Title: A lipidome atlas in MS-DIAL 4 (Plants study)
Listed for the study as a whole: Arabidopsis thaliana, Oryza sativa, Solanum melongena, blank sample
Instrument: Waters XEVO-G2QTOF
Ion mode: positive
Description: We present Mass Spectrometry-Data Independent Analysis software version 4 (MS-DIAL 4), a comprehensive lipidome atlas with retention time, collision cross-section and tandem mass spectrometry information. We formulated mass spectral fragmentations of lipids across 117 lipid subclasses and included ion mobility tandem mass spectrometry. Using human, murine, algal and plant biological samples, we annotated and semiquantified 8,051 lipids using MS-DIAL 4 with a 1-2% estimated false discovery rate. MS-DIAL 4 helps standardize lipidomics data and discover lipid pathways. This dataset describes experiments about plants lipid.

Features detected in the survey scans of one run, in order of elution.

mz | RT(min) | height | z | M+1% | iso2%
185.116 | 11.77 | 3.0e2 | - | - | -
139.042 | 11.77 | 2.8e2 | - | - | -
188.959 | 11.78 | 1.2e3 | - | - | -
444.409 | 11.78 | 5.3e2 | - | - | -
756.563 | 11.78 | 2.7e2 | - | - | -
943.900 | 11.78 | 9.0e2 | - | - | -
151.097 | 11.78 | 7.1e2 | - | - | -
371.316 | 11.78 | 5.1e2 | - | - | -
714.506 | 11.78 | 4.1e2 | - | - | -
128.109 | 11.79 | 4.4e2 | - | - | -
428.378 | 11.79 | 3.5e2 | - | - | -
393.288 | 11.79 | 9.3e2 | - | - | -
872.566 | 11.79 | 5.4e2 | - | - | -
199.170 | 11.79 | 5.0e2 | - | - | -
871.591 | 11.79 | 4.9e2 | - | - | -
1034.957 | 11.80 | 4.1e2 | - | - | -
893.540 | 11.80 | 3.6e2 | - | - | -
185.121 | 11.80 | 3.2e2 | - | - | -
1022.973 | 11.81 | 9.1e2 | - | - | -
228.197 | 11.81 | 6.8e2 | - | - | -
167.035 | 11.81 | 5.8e2 | - | - | -
156.137 | 11.81 | 4.5e2 | - | - | -
338.347 | 11.81 | 5.4e2 | - | - | -
157.136 | 11.81 | 5.0e2 | - | - | -
948.941 | 11.81 | 3.0e2 | - | - | -
536.438 | 11.81 | 6.1e2 | - | - | -
103.113 | 11.81 | 4.9e2 | - | - | -
986.971 | 11.81 | 3.6e2 | - | - | -
279.160 | 11.82 | 1.1e3 | - | - | -
193.146 | 11.82 | 4.2e2 | - | - | -
129.103 | 11.82 | 1.5e3 | - | - | -
419.310 | 11.82 | 5.7e2 | - | - | -
195.125 | 11.82 | 5.0e2 | - | - | -
712.488 | 11.82 | 4.3e2 | - | - | -
115.092 | 11.82 | 3.5e2 | - | - | -
207.158 | 11.82 | 3.1e2 | - | - | -
338.336 | 11.83 | 9.4e2 | 1 | 22 | -
251.182 | 11.83 | 9.2e2 | - | - | -
714.520 | 11.83 | 4.8e2 | - | - | -
142.125 | 11.83 | 3.6e2 | - | - | -
237.175 | 11.83 | 3.4e2 | - | - | -
1051.991 | 11.83 | 2.8e2 | - | - | -
872.586 | 11.83 | 8.1e2 | - | - | -
985.939 | 11.84 | 1.9e3 | 1 | 42 | -
139.045 | 11.84 | 4.2e2 | - | - | -
907.902 | 11.84 | 9.4e2 | - | - | -
551.551 | 11.84 | 6.3e2 | - | - | -
1026.995 | 11.85 | 5.8e2 | - | - | -
195.120 | 11.85 | 4.4e2 | - | - | -
241.205 | 11.85 | 3.2e2 | - | - | -
880.885 | 11.85 | 2.6e3 | 1 | 68 | 24
251.183 | 11.85 | 1.1e3 | 1 | 11 | -
413.267 | 11.85 | 5.9e2 | - | - | -
922.919 | 11.85 | 3.5e2 | - | - | -
908.896 | 11.85 | 3.5e2 | - | - | -
984.944 | 11.86 | 2.2e3 | 1 | 70 | 34
871.554 | 11.86 | 1.1e3 | - | - | -
185.118 | 11.86 | 3.5e2 | - | - | -
906.894 | 11.86 | 1.2e3 | - | - | -
921.918 | 11.86 | 3.7e2 | - | - | -
125.110 | 11.86 | 3.4e2 | - | - | -
937.929 | 11.86 | 3.3e2 | - | - | -
1025.972 | 11.87 | 4.2e2 | - | - | -
1028.002 | 11.87 | 3.3e2 | - | - | -
882.882 | 11.87 | 7.8e2 | - | - | -
1026.975 | 11.87 | 4.9e2 | - | - | -
937.946 | 11.87 | 4.5e2 | - | - | -
450.361 | 11.87 | 3.9e2 | - | - | -
142.121 | 11.87 | 3.8e2 | - | - | -
921.892 | 11.88 | 7.0e2 | - | - | -
195.123 | 11.88 | 5.9e2 | - | - | -
139.046 | 11.88 | 3.1e2 | - | - | -
118.087 | 11.88 | 2.8e2 | - | - | -
114.092 | 11.88 | 6.8e2 | - | - | -
428.383 | 11.88 | 3.4e2 | - | - | -
418.248 | 11.88 | 3.3e2 | - | - | -
167.032 | 11.89 | 3.9e2 | - | - | -
171.148 | 11.89 | 8.3e2 | - | - | -
188.958 | 11.90 | 1.3e3 | - | - | -
450.357 | 11.90 | 5.9e2 | - | - | -
485.433 | 11.90 | 4.1e2 | - | - | -
139.123 | 11.90 | 3.1e2 | - | - | -
449.337 | 11.90 | 6.0e2 | - | - | -
182.191 | 11.90 | 4.8e2 | - | - | -
241.198 | 11.90 | 3.3e2 | - | - | -
169.132 | 11.90 | 2.9e2 | - | - | -
1024.973 | 11.91 | 6.9e2 | - | - | -
428.363 | 11.91 | 4.8e2 | - | - | -
157.124 | 11.91 | 3.1e2 | - | - | -
881.898 | 11.91 | 7.8e2 | - | - | -
167.037 | 11.91 | 5.8e2 | - | - | -
1063.998 | 11.91 | 3.8e2 | - | - | -
234.057 | 11.91 | 3.3e2 | - | - | -
420.323 | 11.92 | 3.7e2 | - | - | -
399.122 | 11.92 | 3.3e2 | - | - | -
252.187 | 11.92 | 2.9e2 | - | - | -
871.574 | 11.92 | 8.1e2 | - | - | -
907.889 | 11.92 | 4.7e2 | - | - | -
1025.973 | 11.92 | 3.4e2 | - | - | -
371.309 | 11.92 | 3.6e2 | - | - | -
450.364 | 11.92 | 3.5e2 | - | - | -
714.493 | 11.92 | 3.1e2 | - | - | -
279.157 | 11.93 | 1.2e3 | - | - | -
114.093 | 11.93 | 4.6e2 | - | - | -
1053.915 | 11.93 | 3.6e2 | - | - | -
419.314 | 11.93 | 6.1e2 | - | - | -
1048.976 | 11.94 | 1.5e3 | - | - | -
880.871 | 11.94 | 9.9e2 | - | - | -
449.347 | 11.94 | 8.9e2 | - | - | -
1050.980 | 11.94 | 5.7e2 | - | - | -
228.196 | 11.94 | 5.6e2 | - | - | -
195.129 | 11.94 | 5.8e2 | - | - | -
156.140 | 11.94 | 4.4e2 | - | - | -
690.512 | 11.94 | 3.7e2 | - | - | -
142.124 | 11.94 | 3.2e2 | - | - | -
198.163 | 11.94 | 2.9e2 | - | - | -
193.140 | 11.95 | 4.9e2 | - | - | -
712.492 | 11.95 | 4.8e2 | - | - | -
1024.963 | 11.95 | 5.6e2 | - | - | -
1064.997 | 11.95 | 3.2e2 | - | - | -
209.080 | 11.95 | 3.0e2 | - | - | -
872.544 | 11.96 | 4.5e2 | - | - | -
199.171 | 11.96 | 4.1e2 | - | - | -
1090.024 | 11.96 | 4.7e2 | - | - | -
444.403 | 11.96 | 4.4e2 | - | - | -
102.092 | 11.96 | 2.8e2 | - | - | -
427.379 | 11.96 | 1.2e3 | - | - | -
125.108 | 11.96 | 6.0e2 | - | - | -
391.195 | 11.96 | 3.8e2 | - | - | -
393.284 | 11.97 | 3.3e2 | - | - | -
199.180 | 11.97 | 2.9e2 | - | - | -
1048.975 | 11.97 | 1.4e3 | 1 | 74 | -
241.202 | 11.97 | 3.7e2 | - | - | -
228.191 | 11.97 | 3.5e2 | - | - | -
413.269 | 11.98 | 6.4e2 | - | - | -
103.113 | 11.98 | 5.1e2 | - | - | -
504.308 | 11.98 | 5.0e2 | - | - | -
156.111 | 11.98 | 4.0e2 | - | - | -
107.967 | 11.98 | 3.0e2 | - | - | -
451.357 | 11.98 | 2.9e2 | - | - | -
381.304 | 11.98 | 2.8e2 | - | - | -
419.320 | 11.99 | 5.5e2 | - | - | -
485.427 | 11.99 | 4.5e2 | - | - | -
420.331 | 11.99 | 3.5e2 | - | - | -
190.958 | 11.99 | 1.4e3 | - | - | -
251.187 | 11.99 | 1.1e3 | - | - | -
171.130 | 11.99 | 4.0e2 | - | - | -
428.383 | 11.99 | 3.9e2 | - | - | -
103.110 | 12.00 | 6.3e2 | - | - | -
449.345 | 12.00 | 5.3e2 | - | - | -
156.136 | 12.00 | 3.4e2 | - | - | -
111.092 | 12.00 | 1.4e3 | - | - | -
102.089 | 12.00 | 7.4e2 | - | - | -
149.024 | 12.01 | 1.6e3 | - | - | -
872.576 | 12.01 | 7.6e2 | - | - | -
1049.969 | 12.01 | 9.2e2 | - | - | -
199.167 | 12.01 | 8.1e2 | - | - | -
114.057 | 12.01 | 5.9e2 | - | - | -
449.325 | 12.01 | 2.8e2 | - | - | -
151.098 | 12.02 | 8.2e2 | - | - | -
129.063 | 12.02 | 6.6e2 | - | - | -
228.196 | 12.02 | 4.9e2 | - | - | -
157.097 | 12.02 | 3.2e2 | - | - | -
156.115 | 12.02 | 3.2e2 | - | - | -
195.122 | 12.02 | 7.0e2 | - | - | -
688.486 | 12.02 | 4.4e2 | - | - | -
712.501 | 12.02 | 3.2e2 | - | - | -
478.350 | 12.02 | 2.7e2 | - | - | -
536.431 | 12.03 | 4.1e2 | 1 | 41 | -
436.342 | 12.03 | 3.3e2 | - | - | -
114.090 | 12.03 | 6.1e2 | - | - | -
103.113 | 12.03 | 4.3e2 | - | - | -
413.279 | 12.03 | 3.6e2 | - | - | -
1049.985 | 12.03 | 4.5e2 | - | - | -
139.122 | 12.03 | 4.3e2 | - | - | -
524.397 | 12.03 | 3.1e2 | - | - | -
381.301 | 12.03 | 3.1e2 | - | - | -
182.192 | 12.03 | 2.9e2 | - | - | -
199.173 | 12.04 | 3.2e2 | - | - | -
536.446 | 12.04 | 5.5e2 | - | - | -
371.317 | 12.04 | 5.0e2 | - | - | -
428.382 | 12.04 | 3.5e2 | - | - | -
207.155 | 12.05 | 4.3e2 | - | - | -
690.505 | 12.05 | 3.5e2 | - | - | -
921.908 | 12.05 | 9.4e2 | - | - | -
237.172 | 12.05 | 5.4e2 | - | - | -
444.412 | 12.05 | 3.7e2 | - | - | -
193.145 | 12.05 | 3.2e2 | - | - | -
156.142 | 12.05 | 2.7e2 | - | - | -
413.260 | 12.06 | 9.3e2 | - | - | -
450.360 | 12.06 | 6.2e2 | - | - | -
536.421 | 12.06 | 5.0e2 | - | - | -
228.191 | 12.06 | 4.9e2 | - | - | -
1022.947 | 12.06 | 2.9e2 | - | - | -
279.159 | 12.06 | 1.3e3 | - | - | -
188.961 | 12.06 | 1.1e3 | - | - | -
449.337 | 12.07 | 8.0e2 | - | - | -
1048.990 | 12.07 | 4.8e2 | - | - | -
949.947 | 12.07 | 3.3e2 | - | - | -
187.130 | 12.07 | 2.9e2 | - | - | -
922.905 | 12.07 | 4.2e2 | - | - | -
982.919 | 12.07 | 3.4e2 | - | - | -
714.497 | 12.07 | 4.3e2 | - | - | -
951.865 | 12.07 | 3.4e2 | - | - | -
234.057 | 12.07 | 3.4e2 | - | - | -
418.236 | 12.07 | 2.8e2 | - | - | -
921.919 | 12.08 | 1.8e3 | - | - | -
129.066 | 12.08 | 3.9e2 | - | - | -
444.402 | 12.08 | 3.7e2 | - | - | -
139.040 | 12.08 | 2.9e2 | - | - | -
452.331 | 12.08 | 6.2e2 | - | - | -
952.915 | 12.08 | 3.9e2 | - | - | -
128.106 | 12.09 | 4.2e2 | - | - | -
182.194 | 12.09 | 3.5e2 | - | - | -
414.271 | 12.09 | 2.9e2 | - | - | -
171.143 | 12.09 | 6.6e2 | - | - | -
156.141 | 12.09 | 3.8e2 | - | - | -
925.878 | 12.10 | 4.2e2 | - | - | -
427.375 | 12.10 | 1.4e3 | - | - | -
989.981 | 12.10 | 7.3e2 | - | - | -
209.083 | 12.10 | 3.5e2 | - | - | -
450.353 | 12.11 | 1.1e3 | - | - | -
413.268 | 12.11 | 8.5e2 | - | - | -
536.439 | 12.11 | 7.2e2 | - | - | -
996.945 | 12.11 | 4.5e2 | - | - | -
293.207 | 12.11 | 2.8e2 | - | - | -
102.092 | 12.11 | 5.8e2 | - | - | -
961.933 | 12.11 | 5.8e2 | - | - | -
962.961 | 12.11 | 5.5e2 | - | - | -
228.198 | 12.11 | 4.5e2 | - | - | -
504.328 | 12.11 | 3.8e2 | - | - | -
922.924 | 12.11 | 6.2e2 | - | - | -
199.176 | 12.11 | 6.1e2 | - | - | -
187.123 | 12.11 | 5.0e2 | - | - | -
427.379 | 12.12 | 1.1e3 | - | - | -
156.114 | 12.12 | 4.8e2 | - | - | -
872.578 | 12.12 | 4.2e2 | - | - | -
107.070 | 12.12 | 3.4e2 | - | - | -
988.964 | 12.12 | 1.2e3 | - | - | -
987.959 | 12.12 | 1.1e3 | - | - | -
103.112 | 12.12 | 8.5e2 | - | - | -
961.953 | 12.12 | 3.9e2 | - | - | -
118.086 | 12.12 | 3.9e2 | - | - | -
996.959 | 12.12 | 3.4e2 | - | - | -
920.913 | 12.13 | 2.7e3 | - | - | -
949.950 | 12.13 | 6.5e2 | - | - | -
990.959 | 12.13 | 4.0e2 | - | - | -
1035.800 | 12.13 | 3.6e2 | - | - | -
962.944 | 12.13 | 3.5e2 | - | - | -
129.069 | 12.13 | 2.8e2 | - | - | -
871.570 | 12.13 | 7.7e2 | - | - | -
338.343 | 12.13 | 6.9e2 | - | - | -
1036.793 | 12.14 | 6.0e2 | 1 | 62 | -
537.440 | 12.14 | 4.1e2 | - | - | -
972.950 | 12.14 | 4.1e2 | - | - | -
241.206 | 12.14 | 3.9e2 | - | - | -
125.114 | 12.14 | 3.0e2 | - | - | -
151.097 | 12.14 | 8.4e2 | - | - | -
971.919 | 12.14 | 6.3e2 | - | - | -
714.518 | 12.14 | 4.8e2 | - | - | -
158.157 | 12.14 | 2.9e2 | - | - | -
251.186 | 12.15 | 1.1e3 | - | - | -
971.935 | 12.15 | 6.4e2 | - | - | -
102.093 | 12.15 | 5.9e2 | - | - | -
949.932 | 12.15 | 5.9e2 | 1 | 26 | -
989.967 | 12.15 | 5.3e2 | - | - | -
951.882 | 12.15 | 5.0e2 | - | - | -
116.108 | 12.15 | 4.9e2 | - | - | -
712.492 | 12.15 | 4.8e2 | - | - | -
922.932 | 12.15 | 5.1e2 | - | - | -
893.539 | 12.15 | 3.1e2 | - | - | -
190.957 | 12.15 | 1.5e3 | - | - | -
988.986 | 12.15 | 8.9e2 | - | - | -
996.942 | 12.16 | 4.5e2 | - | - | -
444.403 | 12.16 | 3.8e2 | - | - | -
381.296 | 12.16 | 3.0e2 | - | - | -
237.180 | 12.16 | 2.9e2 | - | - | -
121.123 | 12.16 | 1.2e3 | - | - | -
156.138 | 12.16 | 4.2e2 | - | - | -
128.110 | 12.16 | 3.6e2 | - | - | -
147.932 | 12.17 | 1.4e3 | - | - | -
171.151 | 12.17 | 1.2e3 | - | - | -
987.964 | 12.17 | 9.1e2 | - | - | -
1096.050 | 12.17 | 6.0e2 | - | - | -
961.934 | 12.17 | 4.6e2 | - | - | -
156.142 | 12.17 | 3.2e2 | - | - | -
413.273 | 12.18 | 5.4e2 | - | - | -
971.945 | 12.18 | 5.2e2 | - | - | -
198.162 | 12.19 | 3.0e2 | - | - | -
251.188 | 12.19 | 1.0e3 | - | - | -
228.195 | 12.19 | 4.3e2 | - | - | -
989.963 | 12.19 | 4.2e2 | - | - | -
714.493 | 12.19 | 4.0e2 | - | - | -
393.299 | 12.20 | 2.8e2 | - | - | -
139.043 | 12.20 | 6.6e2 | - | - | -
1095.027 | 12.20 | 3.8e2 | - | - | -
171.133 | 12.20 | 3.6e2 | - | - | -
207.162 | 12.20 | 2.9e2 | - | - | -
149.026 | 12.20 | 1.5e3 | - | - | -
419.303 | 12.20 | 5.2e2 | - | - | -
155.111 | 12.21 | 3.6e2 | - | - | -
690.507 | 12.21 | 4.7e2 | - | - | -
1074.020 | 12.22 | 3.0e2 | - | - | -
871.576 | 12.22 | 5.1e2 | - | - | -
169.137 | 12.22 | 3.0e2 | - | - | -
427.378 | 12.23 | 1.6e3 | - | - | -
147.931 | 12.23 | 1.1e3 | - | - | -
921.919 | 12.23 | 7.3e2 | - | - | -
237.169 | 12.23 | 4.9e2 | - | - | -
241.209 | 12.23 | 2.8e2 | - | - | -
251.184 | 12.23 | 1.3e3 | - | - | -
188.959 | 12.23 | 1.1e3 | - | - | -
712.501 | 12.23 | 6.2e2 | - | - | -
393.288 | 12.24 | 3.2e2 | - | - | -
129.102 | 12.24 | 1.0e3 | - | - | -
139.126 | 12.24 | 3.3e2 | - | - | -
226.180 | 12.24 | 2.7e2 | - | - | -
151.098 | 12.24 | 8.5e2 | - | - | -
715.517 | 12.24 | 3.6e2 | - | - | -
103.110 | 12.25 | 4.8e2 | - | - | -
228.201 | 12.25 | 2.8e2 | - | - | -
871.563 | 12.25 | 7.9e2 | - | - | -
1095.032 | 12.25 | 3.9e2 | - | - | -
872.607 | 12.25 | 3.3e2 | - | - | -
413.266 | 12.26 | 6.4e2 | - | - | -
419.319 | 12.26 | 5.1e2 | - | - | -
139.123 | 12.26 | 4.5e2 | - | - | -
142.125 | 12.26 | 3.4e2 | - | - | -
371.306 | 12.26 | 3.1e2 | - | - | -
128.107 | 12.26 | 3.1e2 | - | - | -
279.160 | 12.27 | 1.1e3 | 1 | 22 | -
712.462 | 12.27 | 8.6e2 | - | - | -
125.106 | 12.27 | 4.9e2 | - | - | -
118.091 | 12.27 | 3.1e2 | - | - | -
190.959 | 12.27 | 1.3e3 | - | - | -
193.141 | 12.27 | 4.3e2 | - | - | -
163.137 | 12.27 | 2.8e2 | - | - | -
414.268 | 12.28 | 3.5e2 | - | - | -
504.315 | 12.28 | 2.9e2 | - | - | -
1095.050 | 12.28 | 4.7e2 | - | - | -
205.086 | 12.28 | 3.0e2 | - | - | -
279.155 | 12.29 | 8.3e2 | - | - | -
129.068 | 12.29 | 2.9e2 | - | - | -
139.129 | 12.29 | 5.8e2 | - | - | -
153.131 | 12.29 | 5.7e2 | - | - | -
444.404 | 12.29 | 5.4e2 | - | - | -
714.492 | 12.30 | 6.8e2 | - | - | -
690.514 | 12.30 | 4.9e2 | - | - | -
989.803 | 12.30 | 3.8e2 | - | - | -
118.086 | 12.30 | 3.4e2 | - | - | -
251.190 | 12.31 | 1.2e3 | - | - | -
129.105 | 12.31 | 8.7e2 | - | - | -
536.435 | 12.31 | 6.1e2 | 1 | 37 | -
371.319 | 12.31 | 5.1e2 | - | - | -
241.202 | 12.31 | 4.2e2 | - | - | -
450.349 | 12.31 | 3.8e2 | - | - | -
279.160 | 12.31 | 1.1e3 | - | - | -
195.123 | 12.31 | 6.2e2 | - | - | -
228.193 | 12.31 | 5.0e2 | - | - | -
338.344 | 12.31 | 4.8e2 | - | - | -
103.114 | 12.31 | 4.4e2 | - | - | -
169.135 | 12.31 | 3.1e2 | - | - | -
185.120 | 12.31 | 3.0e2 | - | - | -
712.485 | 12.31 | 2.9e2 | - | - | -
209.080 | 12.32 | 6.2e2 | - | - | -
167.034 | 12.32 | 5.9e2 | - | - | -
156.138 | 12.32 | 4.0e2 | - | - | -
116.109 | 12.32 | 2.8e2 | - | - | -
986.787 | 12.32 | 2.8e2 | - | - | -
147.934 | 12.33 | 1.4e3 | - | - | -
450.369 | 12.33 | 5.1e2 | - | - | -
139.040 | 12.33 | 4.9e2 | - | - | -
428.378 | 12.33 | 4.7e2 | - | - | -
251.185 | 12.34 | 1.3e3 | - | - | -
449.335 | 12.34 | 4.9e2 | - | - | -
393.294 | 12.34 | 4.7e2 | - | - | -
309.232 | 12.34 | 3.2e2 | - | - | -
107.072 | 12.34 | 3.1e2 | - | - | -
1012.976 | 12.34 | 5.7e2 | - | - | -
102.093 | 12.34 | 3.7e2 | - | - | -
712.472 | 12.34 | 3.0e2 | - | - | -
157.134 | 12.35 | 2.8e2 | - | - | -
714.506 | 12.35 | 4.7e2 | - | - | -
872.577 | 12.35 | 4.4e2 | - | - | -
237.169 | 12.35 | 3.9e2 | - | - | -
129.069 | 12.35 | 3.1e2 | - | - | -
371.314 | 12.35 | 6.2e2 | - | - | -
450.342 | 12.35 | 4.5e2 | - | - | -
690.507 | 12.36 | 3.4e2 | - | - | -
419.312 | 12.36 | 6.2e2 | - | - | -
444.396 | 12.36 | 4.1e2 | - | - | -
1079.025 | 12.36 | 2.9e2 | - | - | -
114.093 | 12.37 | 5.6e2 | - | - | -
871.552 | 12.37 | 5.3e2 | - | - | -
690.497 | 12.37 | 3.9e2 | - | - | -
1052.996 | 12.38 | 6.9e2 | - | - | -
1101.841 | 12.38 | 3.1e2 | - | - | -
988.782 | 12.38 | 3.8e2 | - | - | -
158.155 | 12.38 | 2.9e2 | - | - | -
153.132 | 12.38 | 2.8e2 | - | - | -
